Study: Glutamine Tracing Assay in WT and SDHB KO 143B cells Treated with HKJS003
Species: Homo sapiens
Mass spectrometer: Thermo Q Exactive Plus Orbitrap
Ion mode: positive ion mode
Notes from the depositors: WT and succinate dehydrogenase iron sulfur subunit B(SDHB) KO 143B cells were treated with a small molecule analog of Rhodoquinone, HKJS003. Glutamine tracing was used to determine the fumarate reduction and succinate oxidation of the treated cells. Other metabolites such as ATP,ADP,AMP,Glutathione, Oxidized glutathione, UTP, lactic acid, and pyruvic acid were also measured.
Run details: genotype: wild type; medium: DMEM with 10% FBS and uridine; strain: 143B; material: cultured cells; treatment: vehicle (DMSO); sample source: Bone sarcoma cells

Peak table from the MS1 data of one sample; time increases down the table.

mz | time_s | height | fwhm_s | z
109.065 | 709 | 3.7e4 | 28 | -
196.170 | 709 | 3.6e4 | 33 | -
239.164 | 709 | 3.2e4 | 19 | -
357.250 | 710 | 1.1e5 | 23 | -
168.077 | 710 | 3.1e4 | 14 | -
177.128 | 710 | 2.9e4 | 16 | -
265.216 | 710 | 2.6e4 | 13 | -
405.010 | 711 | 2.4e5 | 14 | -
598.069 | 711 | 2.2e5 | 10 | -
626.100 | 711 | 1.3e5 | 12 | -
603.025 | 711 | 1.2e5 | 14 | -
422.036 | 711 | 6.7e4 | 10 | -
625.006 | 711 | 6.6e4 | 10 | -
242.999 | 713 | 3.8e4 | 51 | -
523.998 | 714 | 1.0e5 | 16 | 1
581.042 | 714 | 5.7e4 | 9 | -
186.124 | 714 | 3.3e4 | 25 | -
267.232 | 714 | 3.1e4 | 28 | -
180.138 | 716 | 5.4e4 | 174 | -
300.254 | 716 | 3.3e4 | 25 | -
99.100 | 717 | 3.7e4 | 61 | -
213.185 | 717 | 3.3e4 | 16 | -
210.113 | 717 | 3.3e4 | 9 | -
191.129 | 717 | 2.8e4 | 12 | -
225.149 | 719 | 3.6e4 | 10 | -
130.166 | 720 | 4.5e4 | 56 | -
204.008 | 720 | 3.9e4 | 16 | -
216.123 | 720 | 3.1e4 | 35 | -
262.907 | 722 | 6.7e4 | 67 | -
110.097 | 722 | 4.5e4 | 58 | -
200.013 | 722 | 3.7e4 | 14 | -
242.907 | 722 | 3.4e4 | 13 | -
130.150 | 722 | 3.0e4 | 14 | -
113.104 | 722 | 2.6e4 | 9 | -
201.973 | 723 | 9.6e4 | 65 | -
243.158 | 723 | 8.9e4 | 25 | -
186.912 | 723 | 4.4e4 | 16 | -
114.105 | 723 | 4.1e4 | 55 | -
280.984 | 723 | 3.8e4 | 55 | -
222.921 | 723 | 3.8e4 | 14 | -
193.123 | 723 | 3.2e4 | 25 | -
164.930 | 724 | 1.9e5 | 62 | -
122.060 | 724 | 4.6e4 | 19 | -
150.027 | 724 | 3.4e4 | 19 | -
183.975 | 726 | 8.7e4 | 75 | -
217.950 | 726 | 4.6e4 | 46 | -
185.984 | 726 | 4.5e4 | 39 | -
166.117 | 726 | 4.4e4 | 103 | -
103.006 | 726 | 4.3e4 | 33 | -
118.083 | 726 | 4.1e4 | 17 | -
205.004 | 726 | 4.0e4 | 23 | -
244.033 | 726 | 3.7e4 | 6 | -
127.123 | 726 | 3.6e4 | 29 | -
117.111 | 726 | 3.3e4 | 9 | -
178.086 | 726 | 3.1e4 | 25 | -
612.183 | 726 | 3.0e4 | 30 | -
127.112 | 726 | 3.0e4 | 19 | -
128.954 | 727 | 3.6e5 | 46 | -
223.955 | 727 | 7.6e4 | 52 | -
120.973 | 727 | 6.8e4 | 26 | -
74.103 | 727 | 4.4e4 | 14 | -
239.164 | 727 | 3.9e4 | 26 | -
394.353 | 727 | 3.9e4 | 22 | -
157.994 | 727 | 3.1e4 | 14 | -
181.031 | 727 | 3.0e4 | 29 | -
107.967 | 727 | 3.0e4 | 10 | -
206.118 | 727 | 3.0e4 | 14 | -
154.134 | 727 | 2.4e4 | 10 | -
144.928 | 729 | 8.3e4 | 30 | -
325.161 | 729 | 4.7e4 | 19 | -
152.036 | 729 | 4.2e4 | 65 | -
186.944 | 729 | 4.0e4 | 43 | -
137.984 | 729 | 3.3e4 | 19 | -
200.201 | 729 | 3.1e4 | 10 | -
127.050 | 729 | 2.7e4 | 12 | -
220.926 | 730 | 1.2e5 | 70 | -
214.180 | 730 | 3.9e4 | 43 | -
141.984 | 730 | 3.1e4 | 20 | -
215.158 | 732 | 4.5e4 | 59 | -
223.118 | 732 | 4.2e4 | 43 | -
377.229 | 732 | 4.1e4 | 84 | -
259.191 | 732 | 3.4e4 | 48 | -
74.118 | 732 | 3.1e4 | 41 | -
400.245 | 732 | 2.8e4 | 13 | -
487.214 | 733 | 7.9e4 | 20 | -
134.097 | 733 | 2.9e4 | 12 | -
130.154 | 735 | 9.5e4 | 25 | -
70.049 | 735 | 4.2e4 | 39 | -
211.169 | 735 | 4.1e4 | 107 | -
222.149 | 735 | 2.5e4 | 9 | -
160.076 | 736 | 1.8e5 | 43 | -
196.133 | 738 | 3.8e4 | 38 | -
158.081 | 738 | 3.4e4 | 22 | -
212.165 | 738 | 2.7e4 | 13 | -
177.102 | 739 | 4.3e4 | 42 | -
272.222 | 739 | 3.8e4 | 30 | -
265.216 | 739 | 3.2e4 | 25 | -
210.109 | 740 | 1.4e5 | 22 | -
225.173 | 740 | 1.3e5 | 25 | -
355.155 | 740 | 1.2e5 | 43 | -
